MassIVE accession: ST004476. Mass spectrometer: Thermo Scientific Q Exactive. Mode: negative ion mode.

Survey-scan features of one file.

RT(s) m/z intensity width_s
1030 624.979 3.1e5 3
1030 534.996 3.0e5 4
1030 718.960 2.8e5 5
1030 718.019 1.1e5 2
1030 562.971 5.3e5 2
1030 869.990 5.2e5 5
1030 804.462 3.5e5 4
1030 879.544 3.5e5 2
1030 733.013 3.4e5 4
1030 706.985 2.9e5 2
1030 633.979 1.2e5 2
1030 694.004 8.2e5 8
1030 714.954 3.7e5 3
1030 800.469 3.6e5 2
1030 723.025 3.6e5 6
1030 669.974 3.3e5 2
1030 612.502 2.9e5 2
1030 128.005 2.7e5 3
1030 520.973 2.6e5 2
1030 248.986 1.2e5 3
1031 740.976 8.4e5 27
1031 828.988 7.8e5 17
1031 792.482 6.7e5 7
1031 632.952 4.3e5 4
1031 922.971 3.6e5 3
1031 605.016 3.4e5 3
1031 374.005 3.2e5 3
1031 226.027 2.9e5 4
1031 729.945 2.5e5 3
1031 715.984 1.3e5 5
1031 706.485 5.4e5 7
1031 884.956 3.5e5 2
1031 140.009 2.8e5 6
1031 544.940 1.3e5 3
1031 513.487 4.6e5 2
1031 451.988 3.8e5 2
1031 904.982 3.7e5 2
1031 858.509 3.5e5 3
1031 882.470 3.1e5 6
1031 927.465 2.9e5 2
1031 154.062 2.6e5 2
1031 203.032 1.4e5 2
1031 635.991 8.7e5 9
1031 895.017 6.5e5 10
1031 845.964 4.2e5 2
1031 841.969 2.9e5 3
1031 720.951 2.7e5 3
1031 377.092 2.4e5 4
1031 505.472 1.7e5 5
1031 336.970 1.5e5 4
1032 636.464 2.5e5 5
1032 899.511 1.6e5 2
1032 224.015 6.8e5 5
1032 389.005 6.3e5 27
1032 833.483 5.4e5 2
1032 799.045 5.3e5 8
1032 685.975 4.7e5 3
1032 390.034 4.7e5 9
1032 583.481 4.6e5 5
1032 534.994 4.3e5 2
1032 554.489 4.2e5 2
1032 97.026 3.2e5 3
1032 870.991 2.7e5 2
1032 120.020 1.5e5 4
1032 542.480 1.4e5 2
1032 735.005 7.7e5 6
1032 386.787 6.9e5 5
1032 647.971 4.9e5 3
1032 155.033 4.5e5 10
1032 695.004 3.9e5 2
1032 967.966 3.8e5 4
1032 927.966 3.7e5 2
1032 838.953 2.8e5 4
1032 811.947 2.8e5 3
1032 509.987 1.4e5 3
1032 677.958 1.2e5 6
1033 82.003 7.8e5 2
1033 209.999 5.1e5 20
1033 710.974 4.7e5 2
1033 673.027 4.2e5 3
1033 794.967 2.5e5 1
1033 658.499 1.1e5 2
1033 604.515 9.1e5 13
1033 910.992 7.5e5 2
1033 387.265 7.1e5 2
1033 386.777 6.5e5 26
1033 644.974 4.1e5 2
1033 992.994 4.1e5 5
1033 469.353 3.5e5 2
1033 340.989 3.0e5 5
1033 129.092 2.8e5 3
1033 823.012 2.2e5 3
1033 744.012 1.2e5 3
1033 955.986 5.5e5 4
1033 797.541 5.1e5 2
1033 904.983 3.8e5 2
1033 676.993 3.7e5 2
1033 365.964 2.7e5 4
1033 462.937 1.5e5 3
1034 386.783 8.9e5 9
